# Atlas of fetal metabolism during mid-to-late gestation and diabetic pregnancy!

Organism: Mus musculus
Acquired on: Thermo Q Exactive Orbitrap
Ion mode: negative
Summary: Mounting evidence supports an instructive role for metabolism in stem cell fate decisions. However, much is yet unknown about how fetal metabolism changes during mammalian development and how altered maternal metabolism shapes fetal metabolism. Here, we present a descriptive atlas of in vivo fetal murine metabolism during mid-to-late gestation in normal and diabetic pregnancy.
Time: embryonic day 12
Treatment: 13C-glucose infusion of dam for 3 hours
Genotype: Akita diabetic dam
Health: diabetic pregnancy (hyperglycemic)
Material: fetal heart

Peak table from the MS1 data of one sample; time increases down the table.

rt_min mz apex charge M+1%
15.61 495.8348 6.2e4 - -
15.61 548.8155 6.2e4 - -
15.61 462.8489 6.0e4 - -
15.61 366.8856 5.9e4 - -
15.61 609.7879 5.5e4 - -
15.61 452.8519 5.1e4 - -
15.61 384.8758 4.6e4 - -
15.61 478.8570 3.9e4 - -
15.61 101.9796 3.7e4 - -
15.61 346.8881 2.5e4 - -
15.61 313.9024 2.3e4 - -
15.61 157.0861 2.2e4 - -
15.61 210.0800 2.1e4 - -
15.67 100.9944 1.1e5 - -
15.67 182.9355 1.0e5 - -
15.67 182.9718 8.0e4 - -
15.67 505.8334 6.8e4 - -
15.67 419.8661 6.3e4 - -
15.67 694.7618 4.6e4 - -
15.67 91.6370 3.8e4 - -
15.72 100.9717 2.2e5 - -
15.72 707.7682 1.1e5 - -
15.72 613.2974 9.2e4 - -
15.72 182.9555 8.3e4 - -
15.78 738.7554 3.4e5 - -
15.78 526.8271 2.2e5 - -
15.78 908.7058 1.8e5 - -
15.78 897.7028 1.8e5 - -
15.78 754.0811 1.6e5 - -
15.78 789.4026 1.4e5 - -
15.78 760.7508 1.3e5 - -
15.78 666.2796 1.2e5 2 66
15.78 860.0453 1.1e5 - -
15.78 749.7602 9.9e4 - -
15.78 100.9796 9.2e4 - -
15.78 719.2620 8.3e4 2 100
15.78 686.2749 7.6e4 - -
15.78 950.6867 7.2e4 - -
15.78 825.2260 5.6e4 - -
15.78 789.7374 5.1e4 - -
15.78 845.2233 4.9e4 - -
15.83 791.7387 2.6e5 - -
15.83 100.9807 2.5e5 - -
15.83 453.8493 2.5e5 - -
15.83 844.7209 2.3e5 - -
15.83 122.9300 2.1e5 - -
15.83 200.9565 1.8e5 - -
15.83 732.0921 1.8e5 - -
15.83 767.4127 1.8e5 - -
15.83 877.7065 1.8e5 1 38
15.83 802.7393 1.8e5 - -
15.83 683.4389 1.7e5 - -
15.83 601.8038 1.4e5 - -
15.83 838.0563 1.3e5 - -
15.83 873.3784 1.2e5 - -
15.83 983.6702 1.2e5 - -
15.83 895.3668 1.2e5 - -
15.83 772.2448 9.8e4 - -
15.83 866.7152 8.9e4 - -
15.83 580.3116 8.3e4 2 70
15.83 878.2084 7.9e4 2 87
15.83 389.8764 6.8e4 - -
15.83 732.4261 5.1e4 - -
15.83 79.8635 4.3e4 - -
15.89 122.9501 2.6e5 - -
15.89 654.7867 2.6e5 - -
15.89 140.9949 2.1e5 - -
15.89 122.9612 2.1e5 - -
15.89 188.9076 1.9e5 - -
15.89 696.7740 1.6e5 - -
15.89 266.9290 1.6e5 - -
15.89 188.8694 1.5e5 - -
15.89 295.4050 1.3e5 - -
15.89 206.9389 1.2e5 - -
15.89 163.9931 1.2e5 - -
15.89 168.9721 1.1e5 - -
15.89 166.9486 1.1e5 - -
15.89 141.0205 1.1e5 - -
15.89 122.9846 1.1e5 - -
15.89 143.0314 1.0e5 - -
15.89 134.9844 1.0e5 - -
15.89 633.2937 9.3e4 - -
15.89 140.9725 9.2e4 - -
15.89 158.9877 8.4e4 - -
15.89 207.0269 7.2e4 - -
15.89 813.7321 6.7e4 - -
15.89 852.7152 6.6e4 - -
15.89 166.8988 6.5e4 - -
15.89 817.3970 6.2e4 - -
15.89 91.6376 5.5e4 - -
15.89 306.9215 3.9e4 - -
15.95 165.9723 3.4e5 - -
15.95 314.8997 3.1e5 - -
15.95 348.3871 2.9e5 2 58
15.95 359.8912 2.8e5 - -
15.95 368.3832 2.3e5 - -
15.95 401.3693 2.2e5 - -
15.95 100.9573 2.1e5 - -
15.95 204.9698 2.1e5 - -
15.95 183.9831 1.8e5 - -
15.95 652.7881 1.7e5 - -
15.95 124.0004 1.7e5 - -
15.95 270.9423 1.6e5 - -
15.95 303.9088 1.4e5 - -
15.95 164.9771 1.4e5 - -
15.95 399.8835 1.4e5 - -
15.95 150.9613 1.2e5 - -
15.95 183.0241 1.2e5 - -
15.95 81.9897 1.2e5 - -
15.95 100.9990 1.2e5 - -
15.95 383.8886 1.1e5 - -
15.95 250.9396 1.1e5 - -
15.95 100.9897 1.1e5 - -
15.95 560.3154 1.0e5 2 61
15.95 590.8142 9.9e4 - -
15.95 779.7292 9.7e4 - -
15.95 449.8601 9.6e4 - -
15.95 362.8909 8.8e4 - -
15.95 180.9254 8.0e4 - -
15.95 332.9007 7.8e4 - -
15.95 248.9966 7.4e4 - -
15.95 99.0414 7.3e4 - -
15.95 100.9773 6.4e4 - -
15.95 462.8676 6.2e4 - -
15.95 115.0001 6.2e4 - -
15.95 199.9546 6.1e4 - -
15.95 290.9323 5.8e4 - -
15.95 178.9746 4.8e4 - -
16.01 228.8953 3.4e5 - -
16.01 293.9196 3.2e5 - -
16.01 100.9879 3.0e5 - -
16.01 188.9456 2.7e5 - -
16.01 182.9877 2.4e5 - -
16.01 122.9705 2.3e5 - -
16.01 190.9541 2.0e5 - -
16.01 673.7648 1.9e5 - -
16.01 256.9265 1.8e5 - -
16.01 140.9593 1.8e5 - -
16.01 620.7829 1.8e5 - -
16.01 166.9343 1.7e5 - -
16.01 123.0034 1.7e5 - -
16.01 184.9406 1.6e5 - -
16.01 228.9571 1.6e5 - -
16.01 726.7472 1.6e5 - -
16.01 188.9500 1.4e5 - -
16.01 101.0116 1.4e5 - -
16.01 294.8511 1.4e5 - -
16.01 640.7793 1.4e5 - -
16.01 140.9325 1.2e5 - -
16.01 140.9826 1.2e5 - -
16.01 746.7458 1.2e5 - -
16.01 206.9595 1.2e5 - -
16.01 228.8399 1.1e5 - -
16.01 122.9752 1.1e5 - -
16.01 202.9519 9.7e4 - -
16.01 310.9349 9.3e4 - -
16.01 270.9786 8.6e4 - -
16.01 149.9774 8.4e4 - -
16.01 184.8999 8.4e4 - -
16.01 205.0063 8.2e4 - -
16.01 334.8319 8.1e4 - -
16.01 206.8700 7.4e4 - -
16.01 165.0135 6.0e4 - -
16.01 160.9636 5.6e4 - -
16.01 99.0050 5.1e4 - -
16.06 123.0021 3.4e5 - -
16.06 562.7979 3.1e5 - -
16.06 734.7336 2.4e5 - -
16.06 189.0081 2.4e5 - -
16.06 840.6981 2.4e5 - -
16.06 122.9792 2.3e5 - -
16.06 229.0223 1.7e5 - -
16.06 122.9728 1.5e5 - -
16.06 166.9316 1.5e5 - -
16.06 587.7966 1.4e5 - -
16.06 131.9667 1.3e5 - -
16.06 294.8464 1.2e5 - -
16.06 182.9376 1.2e5 - -
16.06 141.0223 1.1e5 - -
16.06 162.9361 1.1e5 - -
16.06 84.9894 9.4e4 - -
16.06 681.7519 8.7e4 - -
16.06 144.9556 7.8e4 - -
16.06 183.0292 6.8e4 - -
16.06 296.9187 6.7e4 - -
16.06 356.3743 6.1e4 - -
16.12 293.8985 3.0e5 - -
16.12 363.8596 3.0e5 - -
16.12 253.9059 2.4e5 - -
16.12 644.7437 2.4e5 - -
16.12 383.8557 2.0e5 - -
16.12 578.7721 1.7e5 - -
16.12 359.8703 1.5e5 - -
16.12 456.8591 1.5e5 - -
16.12 262.9163 4.1e4 - -
16.17 538.7792 3.3e5 - -
16.17 516.7974 3.1e5 - -
16.17 100.9946 2.9e5 - -
16.17 424.8288 2.4e5 - -
16.17 371.8464 1.5e5 - -
